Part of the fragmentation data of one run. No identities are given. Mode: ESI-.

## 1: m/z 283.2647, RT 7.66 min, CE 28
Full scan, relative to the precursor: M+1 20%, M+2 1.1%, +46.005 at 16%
**large** 283.2648
**small** 239.2023

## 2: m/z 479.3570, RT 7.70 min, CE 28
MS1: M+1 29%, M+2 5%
**large** 479.3558
**small** 57.0346 119.8372 119.8469 283.2645 300.9527 351.1981 435.4115

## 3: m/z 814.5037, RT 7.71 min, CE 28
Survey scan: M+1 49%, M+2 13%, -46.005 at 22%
**large** 78.9587 152.9961 253.2175 283.2415 327.2336 389.2105 814.5049
**small** 59.0141 96.9699 134.9856 176.0120 194.0226 229.1961 250.0492 254.2210 328.2351 504.2729

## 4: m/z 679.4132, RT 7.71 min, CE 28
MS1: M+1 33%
**large** 78.9587 96.9699 357.0900 475.2613 679.4116
**small** 57.0347 59.0141 87.0086 255.2320 300.9630 323.1029 339.0802 357.0390 358.0920 661.5713

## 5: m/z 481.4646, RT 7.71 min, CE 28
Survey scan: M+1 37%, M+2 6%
**large** 481.4649
**small** 59.0141 87.0090 284.2688 435.4220 439.4188 449.1765 463.4164

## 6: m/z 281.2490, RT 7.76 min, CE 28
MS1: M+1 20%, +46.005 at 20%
**large** 281.2491
**small** 237.1861

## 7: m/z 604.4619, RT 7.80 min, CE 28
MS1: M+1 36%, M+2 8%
**large** 300.9620 350.2388 351.2413 352.2373 393.2541 394.2472
**small** 59.0140 59.9263 90.0398 334.2145 335.2099 336.2243 353.2390 364.2520 365.2546 366.2523 392.2482 553.3215

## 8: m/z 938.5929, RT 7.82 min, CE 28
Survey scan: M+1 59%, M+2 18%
**large** 283.2437 327.2337 568.3407 878.5725 879.5741
**small** 78.9586 112.9863 168.0430 229.1958 328.2367 479.2573 550.3310 938.5885

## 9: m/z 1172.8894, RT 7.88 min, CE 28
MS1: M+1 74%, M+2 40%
**large** 574.4514 575.4553

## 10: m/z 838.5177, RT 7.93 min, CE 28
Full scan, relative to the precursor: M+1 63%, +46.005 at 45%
**large** 78.9587 168.0430 279.2336 301.2187 303.2339 327.2343 788.5247
**small** 59.0141 61.9881 212.8305 224.0700 257.2268 259.2434 277.2175 281.2478 283.2393 300.9701 304.2358 328.2361 552.3121 778.5330 789.5262

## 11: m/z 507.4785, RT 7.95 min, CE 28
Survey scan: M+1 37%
**large** 507.4788
**small** 56.3872 56.3907 126.8670

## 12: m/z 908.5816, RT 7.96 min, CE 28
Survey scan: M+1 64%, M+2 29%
**large** 241.0123 283.2429 327.2337 848.5618 849.5659
**small** 78.9587 128.9602 152.9962 217.2757 223.0013 229.1958 279.2346 284.2475 300.9676 303.2340 304.2355 305.2498 306.2519 327.1913 328.2362 449.2459 538.3283

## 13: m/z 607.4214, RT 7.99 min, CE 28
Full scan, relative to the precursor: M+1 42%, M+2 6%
**large** 59.0142 73.0287 88.0019 212.8866 300.9685 353.3552 443.3251 547.5109 565.5211

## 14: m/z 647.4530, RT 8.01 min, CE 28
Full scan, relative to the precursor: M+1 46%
**large** 185.1549 186.1578 300.9479 300.9881 647.4519
**small** 61.9881 261.0480 281.2460 282.2524 606.3030

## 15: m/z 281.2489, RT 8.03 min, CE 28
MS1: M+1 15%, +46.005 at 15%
**large** 281.2491
**small** 52.0231

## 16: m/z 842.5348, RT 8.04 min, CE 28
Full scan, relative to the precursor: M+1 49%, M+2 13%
**large** 78.9587 152.9961 281.2492 283.2436 327.2338 417.2421 842.5360
**small** 59.0141 96.9698 134.9855 176.0121 194.0229 229.1970 250.0480 255.2339 282.2528 328.2391 463.2270 532.3060 782.5344

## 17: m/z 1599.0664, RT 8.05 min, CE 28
**large** 279.2334 769.5036
**small** 152.9962 171.0065 280.2372 507.2731 770.5053

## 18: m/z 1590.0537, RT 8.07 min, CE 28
**large** 253.2175 283.2432 327.2336 760.4935
**small** 140.0121 196.0378 229.1965 450.2636 761.4961 1590.0598

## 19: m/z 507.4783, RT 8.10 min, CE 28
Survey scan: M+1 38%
**large** 507.4791
**small** 126.8676 126.8781 300.9410 300.9826

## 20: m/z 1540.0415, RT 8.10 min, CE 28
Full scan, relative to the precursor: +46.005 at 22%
**large** 253.2175 254.2211 283.2434 327.2336 760.4935 761.4966
**small** 140.0120 196.0383 229.1967 277.2169 279.2336 284.2464 328.2369 450.2649 736.4902 737.4990 762.5007

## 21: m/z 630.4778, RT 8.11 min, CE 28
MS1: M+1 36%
**large** 364.2536 630.4789
**small** 80.9648 107.1204 115.0598 164.8956 195.1560 217.2780 218.8248 277.1228 365.2568 543.3229

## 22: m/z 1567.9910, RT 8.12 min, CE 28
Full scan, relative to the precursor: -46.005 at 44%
**large** 152.9962 253.2175 254.2214 255.2332 279.2334 283.2427 327.2336 328.2382 391.2255 760.4944 761.4963 762.4991 786.5080 787.5118 788.5156 806.4991
**small** 140.0123 280.2363 284.2463 409.2350 719.4684 807.5005

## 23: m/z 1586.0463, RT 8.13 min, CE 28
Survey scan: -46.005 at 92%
**large** 152.9961 255.2331 256.2367 391.2260 409.2375 719.4674 806.4991 807.5032
**small** 283.2411 327.2339 328.2360 392.2286 410.2384 720.4722 782.5350 807.6791 808.5063

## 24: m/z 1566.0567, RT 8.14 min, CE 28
**large** 140.0124 253.2174 254.2210 279.2335 283.2435 327.2338 328.2377 760.4936 761.4967 786.5087 787.5131
**small** 152.9957 196.0379 229.1957 255.2345 280.2367 284.2466 300.9528 450.2618 762.5014 788.5126 806.4955

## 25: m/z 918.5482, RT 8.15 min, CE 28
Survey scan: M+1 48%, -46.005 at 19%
**large** 68.9949 112.9860
**small** 255.2327 279.2349 300.9676 303.2332

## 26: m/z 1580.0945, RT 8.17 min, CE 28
**large** 253.2177 255.2332 279.2334 280.2368 301.2183 303.2337 740.5244 741.5283 764.5257 765.5279 800.5473 801.5496 824.5473 825.5486
**small** 168.0434 254.2209 256.2366 257.2280 302.2219 714.5109 790.5397 791.5416

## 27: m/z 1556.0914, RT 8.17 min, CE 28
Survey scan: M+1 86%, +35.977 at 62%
**large** 253.2175 279.2333 740.5247 800.5458
**small** 168.0433 224.0691 227.2022 254.2214 255.2337 280.2365 300.9666 478.2960 715.5117 741.5315 765.5303 801.5471 825.5513

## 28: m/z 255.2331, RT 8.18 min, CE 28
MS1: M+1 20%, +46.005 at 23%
**large** 255.2331
**small** 255.1257 255.1638 255.1980 255.2571

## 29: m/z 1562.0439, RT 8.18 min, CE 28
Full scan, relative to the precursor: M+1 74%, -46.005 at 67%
**large** 152.9958 217.2643 255.2334 300.9646 391.2272 782.5287 806.4983
**small** 165.6804 281.7641 713.6927 1117.2759 1366.1351

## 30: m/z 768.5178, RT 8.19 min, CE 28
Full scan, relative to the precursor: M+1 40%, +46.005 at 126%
**large** 78.9588 152.9961 255.2333 256.2371 279.2335 280.2368 391.2267 768.5211
**small** 134.9858 176.0115 194.0224 250.0479 281.2411 300.9410 300.9825 303.2352 304.2354 415.2254 506.2915

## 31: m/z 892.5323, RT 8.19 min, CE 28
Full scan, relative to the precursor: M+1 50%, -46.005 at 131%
**large** 68.9949 112.9860
**small** 255.2333 281.2493 283.2653 300.9447 300.9884 303.2337

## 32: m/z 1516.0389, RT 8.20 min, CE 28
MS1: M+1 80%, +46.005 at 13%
**large** 253.2174 303.2336 736.4930 760.4938
**small** 140.0121 196.0373 215.3994 255.2325 259.2433 281.2275 304.2354 450.2618 736.6476 737.4991 1516.0398

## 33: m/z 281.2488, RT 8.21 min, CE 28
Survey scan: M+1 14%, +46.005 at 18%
**large** 281.2491
**small** 214.8649

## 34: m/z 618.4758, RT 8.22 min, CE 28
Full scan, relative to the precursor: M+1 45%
**large** 618.4752
**small** 56.0319 59.0769 80.9649 166.9094 255.2330 300.9572 345.3031

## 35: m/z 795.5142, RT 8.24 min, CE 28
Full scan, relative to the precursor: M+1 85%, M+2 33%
**large** 78.9587 152.9962 255.2331 279.2337 280.2360 281.2490 282.2525 303.2339 329.2492 795.5235
**small** 59.0140 96.9699 171.0063 205.1954 259.2432 300.9532 303.2732 304.2351 314.3484 417.2419 418.2449 793.3349

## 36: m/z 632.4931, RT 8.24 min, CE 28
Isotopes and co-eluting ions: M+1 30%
**large** 300.9642 364.2547 632.4894
**small** 57.0347 63.0940 112.0580 154.8043 159.0848 207.0076 233.9628 334.0626 378.2667 406.2610 588.5745

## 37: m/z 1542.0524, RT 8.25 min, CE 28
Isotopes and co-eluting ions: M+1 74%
**large** 253.2177 255.2334 303.2335 736.4945 760.4935 761.4963 786.5073
**small** 140.0118 196.0376 227.1810 256.2368 279.2331 281.2242 300.9790 325.2186 452.2779 737.4973 762.5019 1542.0602

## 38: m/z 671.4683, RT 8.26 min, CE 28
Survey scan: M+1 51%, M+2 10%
**large** 146.0826 217.1200 277.1234 365.3438 625.4594
**small** 70.0293 71.0492 130.0333 147.0605 148.9330 217.2586 259.1127 277.0882 278.1259 282.8671 300.9793 353.2079 364.3607

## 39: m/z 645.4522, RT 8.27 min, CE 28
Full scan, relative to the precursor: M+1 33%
**large** 146.0827 217.1201 277.1233 599.4436
**small** 70.0290 130.0331 147.0604 259.1106 278.1262 300.9485 338.3436 339.3261 398.3463 600.4446

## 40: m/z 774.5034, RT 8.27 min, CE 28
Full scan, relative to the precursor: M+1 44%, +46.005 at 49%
**large** 267.2330 281.2491 282.2528 327.2336
**small** 59.0141 59.9972 78.9588 126.8519 140.0121 152.9958 196.0385 251.2033 253.2156 267.2022 268.2366 279.2325 283.2444 300.9676 328.2332 464.2858 714.5079

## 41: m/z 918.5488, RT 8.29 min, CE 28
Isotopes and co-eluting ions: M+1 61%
**large** 68.9949 112.9860
**small** 255.2334 918.5530

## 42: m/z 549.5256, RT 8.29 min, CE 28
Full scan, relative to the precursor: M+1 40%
**large** 549.5266
**small** 60.0693 61.0589 61.0627 110.9901 266.9663

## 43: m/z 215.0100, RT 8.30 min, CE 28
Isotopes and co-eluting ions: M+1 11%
**large** 215.0102
**small** 59.0141 62.0766 73.0290 87.0086 122.1280 125.0978 146.8359 171.0200 171.1036 197.1180

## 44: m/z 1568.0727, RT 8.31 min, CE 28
**large** 279.2328 281.2488 301.2182 302.2214 303.2336 736.4959 762.5091 763.5122
**small** 140.0117 196.0387 203.1804 255.2339 257.2275 259.2431 280.2368 282.2523 300.9559 304.2350 478.2941 737.4962 762.3497 764.5188

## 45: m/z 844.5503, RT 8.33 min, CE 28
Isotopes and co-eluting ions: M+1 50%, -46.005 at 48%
**large** 78.9588 152.9962 283.2664 327.2336 419.2577 844.5514
**small** 59.0140 96.9697 134.9857 176.0120 194.0224 216.2486 216.2686 229.1968 250.0485 255.2321 284.2691 300.9512 328.2358 463.2247 534.3229 792.5511

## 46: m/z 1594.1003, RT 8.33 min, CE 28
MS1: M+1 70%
**large** 241.2177 255.2331 279.2333 281.2487 283.2444 301.2179 303.2332 305.2487 327.2336 728.5237 762.5095 788.5333 790.5413 850.5627
**small** 168.0435 196.0384 224.0697 257.2270 736.4902 789.5442 851.5724 1594.0864

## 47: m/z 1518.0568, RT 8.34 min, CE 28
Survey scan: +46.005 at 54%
**large** 253.2174 279.2332 712.4925
**small** 140.0123 196.0376 255.2326 280.2368 281.2484 300.9793 301.2187 713.4994 736.4898 762.5067 1518.0435

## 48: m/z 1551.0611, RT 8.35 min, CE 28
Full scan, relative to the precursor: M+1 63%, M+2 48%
**large** 255.2332 279.2334 300.9765 745.5029
**small** 109.6131 137.6768 152.9962 153.2581 171.0072 272.0491 277.6024 279.2681 281.2494 300.9351 339.2459 483.2728 719.4655 746.5047 1453.2667

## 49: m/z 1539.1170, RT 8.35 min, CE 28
**large** 168.0435 673.5291 733.5541
**small** 106.2768 119.8279 217.2645 255.2325 279.2339 300.9553 303.4111 327.2339 463.0651 674.5302 734.5546 790.5400 815.7254 850.5614 1227.6055

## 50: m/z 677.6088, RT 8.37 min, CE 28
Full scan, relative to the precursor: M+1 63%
**large** 677.6097
**small** 57.0350 59.0142 87.0086 104.1218 187.8517 300.9422 300.9843 471.4764 591.5737 619.5664 631.6032 659.5980

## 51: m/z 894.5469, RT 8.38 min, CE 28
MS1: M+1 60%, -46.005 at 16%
**large** 68.9949 112.9860 255.2336 894.5515
**small** 87.0088 303.2333 327.2333

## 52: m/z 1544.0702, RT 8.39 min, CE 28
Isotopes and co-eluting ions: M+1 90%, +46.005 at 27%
**large** 255.2331 327.2339 762.5093
**small** 140.0121 184.0333 196.0381 229.1947 279.2339 281.2487 283.2433 300.9626 301.2182 303.2343 452.2813 736.4913 763.5127 1544.0597

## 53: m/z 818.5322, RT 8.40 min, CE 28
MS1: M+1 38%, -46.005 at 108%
**large** 78.9586 168.0421 217.2418 217.2618 255.2334 256.2360 259.2425 281.2489 283.2670 303.2336 304.2359 329.2478 766.5403 767.5440 768.5463
**small** 59.0138 147.8976 224.0686 480.3127 539.8073

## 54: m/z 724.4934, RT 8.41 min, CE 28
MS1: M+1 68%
**large** 67.0866 241.2185 255.2332 256.2357 259.2452 289.2186 300.9640 303.2330 304.2362 724.4982
**small** 57.9829 260.9386 300.3585 696.4268

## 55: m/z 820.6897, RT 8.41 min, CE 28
**large** 137.9104 152.9959 217.2552 225.1839 256.2363 283.2655 290.1133 300.9644 303.2363 747.0225 768.5530

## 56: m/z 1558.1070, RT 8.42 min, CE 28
**large** 253.2175 255.2332 300.9703 303.2336 480.3097 716.5249 766.5405 776.5419 826.5618
**small** 168.0432 224.0698 227.2012 254.2205 256.2362 259.2424 281.2489 304.2371 717.5247 767.5370 776.7068 777.5430 827.5598

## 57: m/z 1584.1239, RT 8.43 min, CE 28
**large** 253.2175 255.2333 279.2342 281.2489 303.2336 716.5242 742.5408 766.5397 776.5438 792.5573 802.5601 826.5620 852.5778
**small** 168.0431 224.0688 259.2432 300.9558 480.3057 743.5477 767.5359 803.5600 827.5640

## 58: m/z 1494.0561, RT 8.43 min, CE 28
**large** 255.2334 256.2365 277.2177 283.2426 327.2332 712.4924 713.4973 762.5092 763.5112
**small** 140.0118 140.8721 196.0378 240.9547 242.8560 278.2209 284.2459 328.2373 452.2730 762.7473 764.5143 765.8614 801.3372

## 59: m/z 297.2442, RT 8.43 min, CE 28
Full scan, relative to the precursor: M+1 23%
**large** 297.2440
**small** 217.2573

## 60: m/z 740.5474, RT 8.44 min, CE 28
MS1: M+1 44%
**large** 241.2177 288.2931 740.5469
**small** 78.9588 152.9960 171.0067 242.2215 289.2966

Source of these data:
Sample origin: Mus musculus
Mass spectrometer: Thermo Q Exactive HF hybrid Orbitrap
Study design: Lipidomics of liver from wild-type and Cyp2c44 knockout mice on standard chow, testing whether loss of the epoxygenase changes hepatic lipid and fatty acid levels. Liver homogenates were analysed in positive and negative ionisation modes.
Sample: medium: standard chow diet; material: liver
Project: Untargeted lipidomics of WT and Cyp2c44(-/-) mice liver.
